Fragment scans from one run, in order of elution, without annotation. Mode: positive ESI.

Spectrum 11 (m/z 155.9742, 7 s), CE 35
111.923 100
127.943 5

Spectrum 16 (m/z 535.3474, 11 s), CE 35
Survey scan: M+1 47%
267.020 14
281.198 31
391.884 5
445.033 2
475.741 3
477.032 21
478.801 4
489.776 6
493.670 7
494.889 4
508.030 4
513.275 6
513.891 3
519.272 100

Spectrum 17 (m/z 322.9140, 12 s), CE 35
218.249 8
251.080 14
262.923 8
263.965 17
264.781 10
279.918 15
281.906 7
295.298 10
303.121 9
304.331 22
305.028 100
306.061 7
308.187 11
313.944 9

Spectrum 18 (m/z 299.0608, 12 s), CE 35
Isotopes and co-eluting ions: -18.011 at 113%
198.904 40
256.003 59
269.288 40
270.772 32
283.133 100

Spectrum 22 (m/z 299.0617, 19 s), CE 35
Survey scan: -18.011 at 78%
101.085 13
120.969 12
182.015 17
239.062 34
253.952 59
257.811 9
271.980 14
280.845 100
282.949 11
283.994 40

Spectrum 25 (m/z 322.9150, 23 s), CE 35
258.109 11
261.057 9
263.104 7
277.007 11
278.890 35
280.912 7
290.831 12
304.094 8
305.034 100
308.698 8

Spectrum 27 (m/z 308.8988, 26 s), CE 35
235.108 6
237.178 5
250.034 10
253.144 5
265.119 48
265.984 7
268.115 4
290.890 100
294.113 7
295.028 6

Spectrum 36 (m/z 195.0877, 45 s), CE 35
138.168 100

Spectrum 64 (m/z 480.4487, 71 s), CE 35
389.687 100

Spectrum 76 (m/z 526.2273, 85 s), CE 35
435.725 47
449.936 39
451.835 86
466.924 47
467.878 48
480.176 83
481.123 62
482.879 46
496.680 55
502.904 79
503.978 75
507.852 100
508.850 59
511.231 66

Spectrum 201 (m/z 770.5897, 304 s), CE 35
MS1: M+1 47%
313.277 34
444.059 30
458.903 21
551.876 21
573.419 100
591.377 91
650.745 25
679.340 27
703.730 21
724.395 24
727.421 24
734.536 27
735.403 54
752.308 29

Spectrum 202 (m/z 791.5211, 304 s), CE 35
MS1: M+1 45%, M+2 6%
328.338 28
518.258 39
553.862 38
556.337 49
612.917 42
642.923 43
704.867 100
722.703 50
733.274 40
748.713 43
749.954 42
755.903 26
773.387 46
777.622 35

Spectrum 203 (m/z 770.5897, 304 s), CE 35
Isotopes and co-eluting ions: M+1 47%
270.905 16
313.760 14
573.656 35
575.055 44
579.538 21
592.444 29
625.744 72
667.782 100
679.750 18
697.786 19
724.915 26
744.868 18
750.295 89
753.619 26

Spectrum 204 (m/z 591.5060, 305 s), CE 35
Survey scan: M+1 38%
221.245 16
243.265 12
294.854 11
309.246 14
317.038 22
335.241 48
345.255 11
397.414 12
568.816 46
570.449 12
573.535 100
576.126 22
577.466 15
582.060 13

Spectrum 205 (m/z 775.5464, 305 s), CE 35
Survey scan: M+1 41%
371.240 41
372.147 61
520.112 53
603.888 100
635.531 27

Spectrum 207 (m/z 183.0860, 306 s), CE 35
68.945 4
87.022 1
98.895 2
111.035 3
123.045 1
128.989 10
138.991 1
141.845 100
146.988 64
154.998 2
159.832 1
164.950 99

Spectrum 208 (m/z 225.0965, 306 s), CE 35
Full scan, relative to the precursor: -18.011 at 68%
105.031 11
136.879 4
147.094 11
165.004 11
169.043 4
179.158 4
182.896 12
183.930 91
189.009 20
196.982 14
202.010 5
206.980 100
208.031 10
209.035 8

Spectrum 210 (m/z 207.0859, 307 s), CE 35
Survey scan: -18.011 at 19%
68.889 5
83.005 4
88.968 16
110.944 8
128.861 30
133.037 38
144.958 20
146.916 19
151.059 67
161.011 4
165.190 5
176.173 2
179.089 5
189.082 100

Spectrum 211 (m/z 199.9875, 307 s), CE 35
84.063 1
111.080 2
121.848 1
134.088 2
158.913 100
164.121 2
176.945 1
182.027 6
182.973 1

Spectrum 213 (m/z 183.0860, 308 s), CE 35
68.955 4
98.907 3
111.060 4
123.008 1
128.930 11
141.941 92
146.936 63
155.040 3
164.932 100

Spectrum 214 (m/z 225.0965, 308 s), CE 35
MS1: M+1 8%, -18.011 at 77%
104.955 10
115.030 3
147.028 5
149.007 4
165.068 5
167.064 4
183.013 6
183.969 57
189.111 21
197.105 10
203.816 4
207.002 100
207.928 6
208.965 9

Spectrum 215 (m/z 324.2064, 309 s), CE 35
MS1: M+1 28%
212.061 3
268.100 100

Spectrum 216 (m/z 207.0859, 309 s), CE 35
68.929 3
82.997 2
89.002 9
110.955 6
128.929 21
132.987 24
144.969 14
146.890 18
151.047 58
160.952 4
171.063 2
176.013 3
179.093 3
188.989 100

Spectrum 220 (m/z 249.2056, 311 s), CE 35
97.012 1
114.839 36
117.014 11
152.985 1
173.110 100
175.061 12
189.222 7
193.197 2
203.063 25
206.869 2
207.972 4
219.110 2
221.032 4
231.205 29

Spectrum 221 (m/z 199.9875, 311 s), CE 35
110.902 2
121.902 2
158.824 100
181.057 2
182.072 6
182.997 1

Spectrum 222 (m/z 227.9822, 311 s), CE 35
182.050 2
186.913 100
191.102 1
193.160 1
199.222 1
200.202 2
208.236 1
209.144 3
210.074 7
211.021 2

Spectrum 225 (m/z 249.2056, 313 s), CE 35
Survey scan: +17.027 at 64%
100.929 9
116.986 15
123.032 3
159.081 2
171.090 2
172.960 100
175.043 7
189.102 5
191.038 2
193.113 2
203.060 20
207.157 2
221.227 4
231.008 32

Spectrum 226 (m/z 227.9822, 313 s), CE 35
169.155 1
175.155 1
182.091 1
186.944 100
199.224 1
200.111 2
209.073 2
210.058 4
210.990 1

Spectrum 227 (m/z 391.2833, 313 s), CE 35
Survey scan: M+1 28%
148.947 100
150.091 45
166.985 21
168.117 4
199.063 2
260.981 4
278.834 18
279.957 31
328.674 1
332.322 2
345.938 5
350.921 7
368.866 3
374.194 5

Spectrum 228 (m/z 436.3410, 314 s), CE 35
148.992 2
278.816 1
359.958 2
373.936 1
391.047 100
393.989 1

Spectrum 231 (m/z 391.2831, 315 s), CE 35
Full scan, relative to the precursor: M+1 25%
148.957 100
150.040 30
167.116 16
168.052 5
228.096 1
260.218 5
260.820 2
279.005 12
280.029 22
332.254 2
333.065 5
352.015 1
371.257 2
373.879 5

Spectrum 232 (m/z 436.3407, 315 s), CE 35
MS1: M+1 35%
149.154 5
267.002 1
297.946 1
378.149 2
390.383 12
391.067 100
394.826 2
417.903 3
418.989 2

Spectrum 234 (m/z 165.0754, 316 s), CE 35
81.015 2
82.920 2
85.034 1
86.991 1
98.952 4
110.940 6
122.999 1
129.002 32
137.091 3
147.023 100

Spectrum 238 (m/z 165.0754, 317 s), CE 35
56.993 1
80.891 2
82.971 3
84.941 2
90.903 2
98.968 4
111.032 7
119.003 1
122.973 3
128.993 34
136.949 2
146.986 100

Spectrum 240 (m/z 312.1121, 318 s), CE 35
211.851 6
216.067 7
234.201 8
252.128 11
255.814 10
266.136 27
267.251 12
268.299 9
270.830 100
282.267 5
294.073 66
295.141 21
299.305 6
303.204 5

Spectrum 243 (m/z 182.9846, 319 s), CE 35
68.956 4
87.008 1
99.043 3
105.029 3
110.992 4
123.095 4
128.962 12
137.076 1
138.993 2
146.975 56
155.063 4
159.808 3
164.953 100

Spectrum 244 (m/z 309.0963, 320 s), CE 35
117.025 8
126.947 100
147.001 24
164.982 15
174.918 12
203.041 15
213.190 9
231.113 18
243.092 15
245.020 15
263.140 19
267.821 13
273.060 9
291.103 51

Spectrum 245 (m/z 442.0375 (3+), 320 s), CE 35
134.680 14
233.077 13
315.224 44
369.416 36
379.518 16
396.250 15
400.437 29
401.241 30
413.377 21
418.671 47
421.733 13
423.017 16
424.341 100
425.242 20

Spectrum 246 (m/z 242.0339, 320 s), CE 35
122.149 26
154.059 14
163.958 15
167.989 10
181.092 12
182.089 67
196.164 28
200.136 77
200.910 100
214.262 15
221.282 14
223.249 44
224.216 59
225.069 13

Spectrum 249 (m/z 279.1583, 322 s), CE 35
94.965 14
123.029 21
137.000 22
148.992 35
167.038 13
195.192 12
209.115 15
221.175 18
223.072 28
232.954 18
238.062 20
243.146 39
251.065 18
261.063 100

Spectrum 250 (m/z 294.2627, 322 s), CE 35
114.882 1
233.977 1
235.122 1
249.100 100
252.809 14
265.791 2
267.077 1
273.299 2
276.019 9
276.991 3
280.042 1
284.730 1

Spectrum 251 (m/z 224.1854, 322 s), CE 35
164.006 3
165.032 3
178.017 4
182.848 100
196.061 2
200.819 4
206.107 7
207.098 44
208.120 5

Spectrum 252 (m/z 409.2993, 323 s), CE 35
263.139 21
267.076 23
290.852 14
311.052 22
318.893 58
321.783 22
325.166 18
328.850 20
363.023 59
367.726 100
376.967 21
388.265 29
388.939 16
391.338 70

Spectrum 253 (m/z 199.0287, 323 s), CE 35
68.940 49
78.960 25
81.016 48
82.979 100
92.961 46
94.948 54
97.006 78
99.976 32
106.980 61
111.085 49
114.034 32
121.047 50
125.084 30
181.008 63

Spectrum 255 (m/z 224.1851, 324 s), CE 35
163.180 2
164.063 3
164.972 2
177.980 7
182.924 100
187.960 1
196.092 1
200.851 7
202.992 1
206.085 7
207.058 48
208.011 4

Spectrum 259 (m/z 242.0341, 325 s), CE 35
129.086 9
159.931 9
163.981 8
181.899 100
183.129 10
196.003 30
200.052 26
200.845 90
205.077 13
206.256 10
214.189 32
219.002 8
224.187 81
225.096 8

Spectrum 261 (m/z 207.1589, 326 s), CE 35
68.925 3
88.971 16
98.939 2
110.921 6
129.000 22
133.056 37
145.018 29
147.004 17
149.055 3
151.046 78
161.089 6
176.055 4
179.137 5
188.973 100

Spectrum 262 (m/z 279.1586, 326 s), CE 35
94.860 6
122.909 7
149.014 34
166.977 12
173.085 7
179.233 5
186.961 6
201.063 8
204.831 100
219.030 7
222.807 6
233.047 16
243.303 8
261.105 50

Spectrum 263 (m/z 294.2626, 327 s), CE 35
172.936 3
176.974 2
189.899 1
231.082 1
234.249 2
249.192 100
250.032 1
253.003 11
253.729 1
266.210 2
266.964 2
276.027 9
276.962 4

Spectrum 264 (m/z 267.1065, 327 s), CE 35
123.053 32
135.089 14
169.097 14
179.076 12
207.123 18
209.208 13
211.181 11
221.010 39
224.887 14
225.954 60
238.999 30
249.070 100
250.231 8
251.095 17

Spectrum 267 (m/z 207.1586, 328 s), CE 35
69.026 4
82.929 2
88.984 15
111.007 6
128.970 20
133.074 38
144.966 26
146.826 21
151.000 71
160.940 5
176.102 4
177.149 4
179.070 3
189.069 100

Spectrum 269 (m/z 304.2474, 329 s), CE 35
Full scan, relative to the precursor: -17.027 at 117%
142.051 5
203.097 8
240.954 9
244.093 5
257.855 12
259.012 26
261.915 6
262.870 100
263.906 11
273.154 6
280.994 20
285.918 31
286.843 74
291.995 6

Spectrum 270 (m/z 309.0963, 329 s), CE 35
97.051 12
98.997 19
127.053 100
147.023 42
164.909 29
169.065 13
203.054 14
217.156 15
227.158 12
243.012 29
262.884 16
267.938 19
273.079 13
291.084 53

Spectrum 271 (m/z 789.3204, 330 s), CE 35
691.698 53
748.033 100
778.966 72

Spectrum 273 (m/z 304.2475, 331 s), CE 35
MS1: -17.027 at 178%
166.097 4
203.002 17
218.025 5
241.276 16
257.790 8
258.929 14
259.729 6
262.828 100
264.016 17
269.049 4
280.928 8
285.983 37
286.867 28
295.100 4

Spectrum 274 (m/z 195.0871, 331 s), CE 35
89.008 13
107.067 2
110.055 4
124.901 1
132.980 12
134.971 3
137.950 100
149.143 4
151.061 3
152.963 4
163.036 3
167.052 6
177.047 21
180.069 2

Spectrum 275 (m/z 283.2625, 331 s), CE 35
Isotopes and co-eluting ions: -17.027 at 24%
88.995 11
95.013 15
109.023 8
133.017 16
134.993 14
148.933 13
163.158 9
177.064 15
213.225 9
223.273 11
237.019 100
238.987 7
242.050 15
265.202 87

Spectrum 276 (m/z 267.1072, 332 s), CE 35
97.051 7
109.074 10
123.046 17
151.161 7
161.193 8
168.994 9
208.994 11
221.084 21
226.103 25
231.281 11
239.045 18
249.138 100
249.997 7
251.044 9

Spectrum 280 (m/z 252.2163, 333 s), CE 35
90.038 4
129.062 3
140.183 4
151.039 18
174.159 4
182.146 2
193.979 3
196.090 4
207.054 100
210.876 40
216.244 7
224.115 5
234.123 29
235.092 7

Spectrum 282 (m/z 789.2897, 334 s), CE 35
462.945 100
744.778 71

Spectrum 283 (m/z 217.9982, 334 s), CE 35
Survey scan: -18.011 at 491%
146.842 13
155.040 10
161.032 12
172.041 33
173.009 20
173.880 14
188.004 11
189.222 15
190.035 17
200.078 100
201.091 12
202.014 52
203.107 23
206.116 10

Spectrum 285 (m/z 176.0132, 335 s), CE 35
115.955 5
118.975 5
129.867 91
132.010 6
133.072 8
148.107 53
148.929 5
151.131 3
152.918 28
155.030 19
158.125 100
158.987 8
161.019 15
167.012 21

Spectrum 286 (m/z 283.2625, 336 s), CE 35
88.967 15
95.011 21
109.006 9
120.917 9
123.053 9
132.989 17
135.106 17
177.090 21
213.072 10
237.023 84
247.186 38
255.101 16
265.135 100
266.095 11

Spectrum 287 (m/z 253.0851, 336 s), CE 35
123.134 7
129.032 4
151.015 26
175.120 5
192.883 4
195.033 10
197.054 19
207.059 10
208.210 14
209.128 10
209.984 7
211.970 100
216.998 7
235.065 92

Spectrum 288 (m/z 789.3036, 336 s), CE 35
706.745 39
730.573 100
770.501 57
771.878 34

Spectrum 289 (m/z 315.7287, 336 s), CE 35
123.011 9
153.958 12
255.164 16
255.977 10
257.154 14
259.847 10
270.059 51
271.244 15
273.777 100
274.727 15
291.781 10
296.996 79
298.335 37
300.003 23

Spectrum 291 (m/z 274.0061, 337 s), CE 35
144.015 13
147.104 9
148.994 12
154.001 9
184.026 16
200.202 11
210.005 13
216.175 10
228.025 60
229.986 15
232.089 13
232.903 32
237.981 9
255.804 100

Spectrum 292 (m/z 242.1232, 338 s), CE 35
146.021 3
154.094 3
155.141 3
164.067 21
171.914 3
182.200 19
182.949 3
196.083 9
200.082 32
200.855 100
214.073 10
221.946 5
224.021 39
225.082 14

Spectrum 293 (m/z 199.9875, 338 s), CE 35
122.133 1
128.968 4
154.879 6
157.095 1
159.094 10
159.903 100
172.984 3
182.093 2
183.033 19
184.004 1
186.051 2

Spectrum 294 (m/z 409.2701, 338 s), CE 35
229.169 16
237.041 41
319.037 19
328.764 15
331.066 69
363.080 41
364.254 43
366.677 16
368.028 100
381.669 21
390.842 86
392.029 34
397.247 41
399.901 42

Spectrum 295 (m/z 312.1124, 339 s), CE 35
96.978 11
117.064 9
162.930 12
234.135 11
252.222 16
253.179 16
255.178 12
266.189 18
267.036 31
270.868 65
276.326 14
290.993 14
293.895 100
294.857 30

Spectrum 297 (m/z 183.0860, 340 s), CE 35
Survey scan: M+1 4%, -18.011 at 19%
98.943 2
104.984 1
111.014 2
123.011 2
129.005 5
141.862 100
147.016 28
155.003 1
165.054 49

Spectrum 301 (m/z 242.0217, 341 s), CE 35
163.981 15
182.150 62
196.106 50
200.180 84
200.994 100
205.059 27
205.965 23
212.051 11
212.939 22
214.175 25
218.834 12
223.102 40
224.113 74
224.998 16

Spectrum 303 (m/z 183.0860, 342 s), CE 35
99.014 1
105.019 1
111.067 1
123.049 2
129.027 5
141.827 100
146.973 27
154.974 1
159.835 1
164.953 46

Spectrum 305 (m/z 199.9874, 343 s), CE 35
97.009 1
122.083 2
158.844 100
176.950 1
181.124 1
182.053 4
183.012 1

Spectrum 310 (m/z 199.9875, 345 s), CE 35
111.034 2
121.973 1
158.851 100
181.131 2
182.030 4
183.067 1

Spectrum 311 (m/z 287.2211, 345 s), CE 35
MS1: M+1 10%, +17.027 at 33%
173.115 8
174.974 18
187.006 18
203.063 100
215.058 14
223.064 11
225.058 30
227.008 11
230.905 8
241.032 18
245.001 14
245.881 18
259.064 23
269.246 48

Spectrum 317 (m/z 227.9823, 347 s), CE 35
109.132 1
164.131 1
169.106 1
175.088 1
181.929 1
183.115 1
186.920 100
190.928 2
193.187 2
204.779 1
209.063 3
210.217 7
211.066 1

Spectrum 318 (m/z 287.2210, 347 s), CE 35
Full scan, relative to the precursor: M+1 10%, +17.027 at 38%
111.003 9
174.884 9
197.147 9
199.022 16
202.037 8
203.064 100
222.854 7
224.888 28
240.949 22
244.961 15
246.007 11
258.297 8
259.221 10
269.138 67

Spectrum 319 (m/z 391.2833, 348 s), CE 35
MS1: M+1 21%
148.914 100
149.991 62
166.956 23
167.985 10
259.731 9
261.006 15
261.754 7
278.958 25
280.057 28
332.977 3
347.271 6
368.958 3
371.899 2
374.244 4

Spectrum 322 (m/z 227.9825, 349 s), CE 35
95.050 1
181.995 2
186.909 100
193.101 2
209.151 3
210.152 6
211.077 2

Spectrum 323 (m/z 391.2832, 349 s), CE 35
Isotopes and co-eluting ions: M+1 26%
113.054 2
113.995 3
134.090 3
134.872 2
149.016 100
149.992 57
167.003 24
167.867 9
217.853 2
279.153 17
280.020 25
347.287 3
350.385 7
374.339 3

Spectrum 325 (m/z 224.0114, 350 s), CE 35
152.035 2
152.823 2
164.121 2
165.063 2
178.016 6
180.002 2
182.918 100
192.808 1
195.233 1
205.010 1
206.062 6
207.023 24
208.025 8

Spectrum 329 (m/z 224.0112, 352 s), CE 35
151.937 1
152.948 2
164.123 2
164.996 1
178.036 4
180.034 2
182.872 100
193.023 1
195.941 2
200.878 7
203.173 2
207.136 28
208.125 9

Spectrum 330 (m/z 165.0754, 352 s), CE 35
80.998 1
85.021 1
98.896 3
110.979 6
121.018 1
122.994 2
128.931 27
136.951 3
146.950 100

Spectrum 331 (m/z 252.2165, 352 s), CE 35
121.008 3
133.962 3
151.199 15
171.880 3
188.114 3
205.927 7
207.149 100
209.789 3
211.028 36
215.969 4
224.178 6
225.089 3
234.074 21
235.016 7

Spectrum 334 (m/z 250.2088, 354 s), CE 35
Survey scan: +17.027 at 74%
100.878 6
101.924 7
116.021 11
117.969 7
135.859 13
173.017 27
174.033 100
204.102 26
207.138 9
208.878 76
226.843 13
229.224 8
232.139 45
232.923 9

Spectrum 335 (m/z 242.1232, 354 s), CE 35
146.109 7
182.071 21
185.167 7
186.076 9
195.995 9
197.145 12
200.997 100
206.115 6
210.142 7
214.002 29
219.083 7
220.887 13
223.827 51
225.108 26

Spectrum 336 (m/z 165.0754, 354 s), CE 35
68.977 18
80.948 1
82.882 2
87.004 1
90.912 2
98.924 4
107.024 1
109.048 2
111.048 7
118.992 2
122.882 3
128.893 28
136.958 2
146.890 100

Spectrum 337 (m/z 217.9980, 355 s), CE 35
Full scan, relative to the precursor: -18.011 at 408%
147.051 6
155.099 7
160.864 7
171.926 48
173.087 19
174.054 12
175.046 11
177.023 74
190.061 22
199.222 35
199.927 100
200.972 10
202.014 46
203.163 17

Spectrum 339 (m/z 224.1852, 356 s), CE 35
165.006 2
177.896 5
180.012 2
182.899 100
203.792 2
206.048 11
207.100 58
208.105 5

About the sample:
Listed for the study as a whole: Petroselinum crispum, blank sample
Acquired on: LTQ-FT (Thermo Fisher Scientific)
Run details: tissue: shoot; cultivar: Paramount; organism: Petroselinum crispum; treatment: greenhouse grown, 34S labeled
Project: LC-MS analysis of parsley
